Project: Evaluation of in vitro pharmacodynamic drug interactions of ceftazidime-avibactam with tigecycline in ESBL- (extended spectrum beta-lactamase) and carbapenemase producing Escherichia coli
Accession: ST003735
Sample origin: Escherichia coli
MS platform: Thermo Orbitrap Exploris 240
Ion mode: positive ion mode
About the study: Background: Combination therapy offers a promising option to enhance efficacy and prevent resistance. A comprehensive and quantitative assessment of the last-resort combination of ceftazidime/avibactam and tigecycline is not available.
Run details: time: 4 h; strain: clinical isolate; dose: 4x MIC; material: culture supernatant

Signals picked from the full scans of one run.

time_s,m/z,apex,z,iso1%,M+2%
505,305.1080,2.6e6,1,14,-
506,86.0963,4.5e6,-,-,-
506,104.0704,8.9e5,-,-,-
506,242.1497,7.9e5,1,11,-
506,116.0721,4.7e5,-,-,-
507,150.0581,2.5e6,-,-,-
507,435.2710,7.1e5,1,25,-
508,263.0976,1.2e6,1,11,-
508,247.1083,6.8e5,-,-,-
508,545.2301,5.2e5,-,-,-
508,381.1118,4.9e5,-,-,-
509,313.1243,1.2e6,1,15,-
509,261.0456,9.3e5,-,-,-
510,122.0810,5.6e6,-,-,-
510,219.0714,1.0e6,1,7,-
510,320.1189,1.0e6,1,14,-
510,401.1768,9.4e5,1,18,-
510,226.1548,5.8e5,1,15,-
511,379.1949,2.5e6,1,19,-
511,344.1813,9.0e5,-,-,-
511,501.2661,4.7e5,1,24,-
512,72.0806,4.6e6,-,-,-
512,276.1550,2.9e6,1,11,-
512,298.1369,2.8e6,1,12,-
512,175.1075,2.5e6,-,-,-
512,173.1282,1.1e6,1,10,-
512,403.1754,1.1e6,1,17,5
512,194.1021,6.1e5,-,-,-
512,129.1020,5.9e5,-,-,-
512,291.0924,5.2e5,1,12,-
513,150.0581,3.4e6,-,-,-
513,201.1232,1.1e6,1,10,-
513,351.1659,6.9e5,1,26,-
513,364.1976,5.0e5,1,21,-
514,243.1337,5.5e6,1,11,-
514,283.1261,2.4e6,-,-,-
517,267.1085,5.6e6,1,12,-
517,289.0903,1.0e6,1,12,-
517,458.3331,5.6e5,1,22,-
518,414.1979,1.2e6,1,22,-
518,317.1104,1.0e6,1,17,-
518,317.1815,5.6e5,1,17,-
518,72.0806,4.7e6,-,-,-
518,681.3554,4.9e5,1,29,-
519,231.0713,7.7e5,-,-,-
519,547.1057,5.4e5,1,28,-
519,424.2075,5.2e5,1,24,-
521,118.0861,5.6e6,-,-,-
522,401.2867,2.8e6,1,22,4
522,116.0720,7.5e5,-,-,-
522,459.2555,6.6e5,1,22,-
523,298.1192,6.9e5,-,-,-
523,227.6547,4.7e5,2,31,-
524,150.0581,3.4e6,-,-,-
524,237.0901,3.0e6,1,7,5
524,90.0548,1.1e6,-,-,-
525,364.1612,9.5e5,1,17,26
525,270.1576,7.9e5,-,-,-
525,445.2289,7.8e5,-,-,-
525,447.2445,6.5e5,1,23,-
526,166.0860,5.4e6,-,-,-
526,133.0316,9.3e5,-,-,-
526,276.1372,6.4e5,-,-,-
527,346.1968,5.4e5,1,23,-
527,269.1519,4.7e5,-,-,-
528,260.1602,8.8e5,-,-,-
529,150.0581,3.8e6,-,-,-
529,268.1266,8.6e5,-,-,-
529,424.2074,7.3e5,1,28,-
530,366.1631,1.9e6,1,16,-
530,216.1340,1.1e6,-,-,-
530,282.1420,8.4e5,-,-,-
530,86.0599,7.7e5,-,-,-
530,145.0970,6.0e5,-,-,-
531,415.1618,2.4e6,1,14,-
531,269.1105,1.1e6,1,15,-
531,393.1800,9.2e5,1,20,-
531,100.0755,6.0e5,-,-,-
531,197.0895,5.3e6,1,8,-
531,175.1075,4.1e6,1,10,-
531,388.1952,1.6e6,1,17,-
531,285.1667,1.2e6,1,14,-
531,203.1388,5.3e5,-,-,-
532,150.0582,3.3e6,1,8,-
532,245.1375,8.7e5,-,-,-
532,580.2690,7.4e5,1,27,-
532,134.0186,5.9e5,-,-,-
533,205.1181,5.3e6,1,9,-
533,366.2132,4.9e6,-,-,-
533,359.2534,7.6e5,-,-,-
534,227.1000,2.6e6,1,8,-
534,339.1644,1.5e6,1,17,-
534,281.1128,6.7e5,-,-,-
534,272.1602,6.6e5,-,-,-
534,317.1816,6.0e5,-,-,-
534,541.3449,5.1e5,-,-,-
534,490.3338,5.1e5,-,-,-
534,558.2872,4.7e5,-,-,-
535,565.2448,1.2e6,-,-,-
535,299.1000,1.1e6,-,-,-
535,581.3623,9.8e5,1,23,-
535,298.1369,4.8e5,-,-,-
536,543.2629,1.5e6,1,32,-
536,332.1812,1.3e6,1,18,-
536,587.2264,7.4e5,-,-,-
536,521.2809,7.1e5,-,-,-
536,289.1867,6.8e5,-,-,-
536,148.0602,6.6e5,-,-,-
536,94.0619,6.3e5,-,-,-
537,488.2861,3.0e6,-,-,-
537,559.3803,2.7e6,1,40,-
537,253.1180,2.2e6,1,15,-
537,354.1630,1.5e6,1,24,-
538,251.1406,5.0e6,1,12,-
538,176.0915,5.9e5,-,-,-
538,563.1926,5.0e5,-,-,-
539,539.1586,2.1e6,-,-,-
539,74.0599,1.4e6,-,-,-
540,123.0779,4.6e6,-,-,-
540,218.1215,2.1e6,-,-,-
540,443.2243,1.5e6,-,-,-
540,87.0439,1.4e6,-,-,-
540,250.1443,1.4e6,-,-,-
540,334.1392,8.8e5,-,-,-
540,410.1918,6.3e5,-,-,-
541,717.5217,2.5e6,-,-,-
541,465.2065,2.2e6,1,23,-
541,373.2805,1.8e6,1,16,-
541,397.2207,1.5e6,1,18,-
541,403.2286,1.2e6,-,-,-
541,511.2369,1.2e6,-,-,-
541,393.2492,1.0e6,-,-,-
541,360.2618,1.0e6,-,-,-
541,489.2897,7.9e5,-,-,-
541,348.1763,5.5e5,-,-,-
541,69.0333,5.5e5,-,-,-
541,603.2540,5.5e5,-,-,-
541,510.2678,5.1e5,-,-,-
541,442.2295,5.0e5,-,-,-
541,275.1001,4.8e5,-,-,-
541,105.0675,4.7e5,-,-,-
542,122.0872,1.7e6,-,-,-
542,339.1659,1.4e6,-,-,-
542,122.0721,1.3e6,-,-,-
542,739.5038,1.0e6,1,51,-
542,144.0629,7.0e5,-,-,-
543,489.2548,3.4e6,1,20,-
543,122.0618,2.5e6,-,-,-
543,122.0885,1.8e6,-,-,-
543,122.0763,1.5e6,-,-,-
543,663.3650,7.1e5,-,-,-
543,228.1704,5.7e5,-,-,-
543,641.3831,1.3e6,1,29,-
543,543.2630,9.9e5,-,-,-
543,421.2555,9.7e5,-,-,-
543,718.5250,9.2e5,-,-,-
543,291.0972,6.1e5,-,-,-
543,330.1053,5.3e5,-,-,-
544,315.1659,5.1e6,1,13,-
544,344.1811,4.1e6,1,17,-
544,129.0655,2.6e6,-,-,-
544,384.1737,2.1e6,-,-,-
544,332.3307,1.5e6,-,-,-
544,308.1237,1.5e6,-,-,-
544,305.1079,1.4e6,-,-,-
544,304.2995,1.2e6,-,-,-
544,673.4229,1.1e6,-,-,-
544,228.4165,1.1e6,-,-,-
544,273.1226,1.1e6,-,-,-
544,353.1216,1.1e6,-,-,-
544,336.1914,9.8e5,-,-,-
544,476.2840,7.2e5,-,-,-
544,407.2373,6.2e5,-,-,-
544,734.3429,5.9e5,-,-,-
544,596.3026,5.8e5,-,-,-
544,464.2109,5.2e5,-,-,-
544,695.4043,5.1e5,-,-,-
544,359.1295,4.9e5,-,-,-
545,244.1289,7.3e5,-,-,-
546,362.1918,5.5e6,1,20,-
546,556.2714,4.9e5,-,-,-
547,495.2167,1.7e6,1,25,-
547,122.0652,1.5e6,-,-,-
547,176.1027,1.5e6,-,-,-
547,124.0787,1.0e6,-,-,-
547,148.0774,6.1e5,-,-,-
548,70.0650,4.9e6,-,-,-
548,473.2348,6.7e5,-,-,-
549,132.0653,5.0e6,-,-,-
549,301.1502,1.4e6,1,15,-
549,323.1322,1.3e6,1,12,-
549,359.1921,1.3e6,1,15,-
549,578.2535,5.6e5,-,-,-
549,364.1536,5.0e5,-,-,-
550,72.0806,3.9e6,-,-,-
550,424.2075,2.2e6,1,26,-
550,189.0868,5.8e5,-,-,-
551,134.0810,1.9e6,-,-,-
551,381.1740,1.5e6,-,-,-
551,217.1293,1.5e6,1,10,-
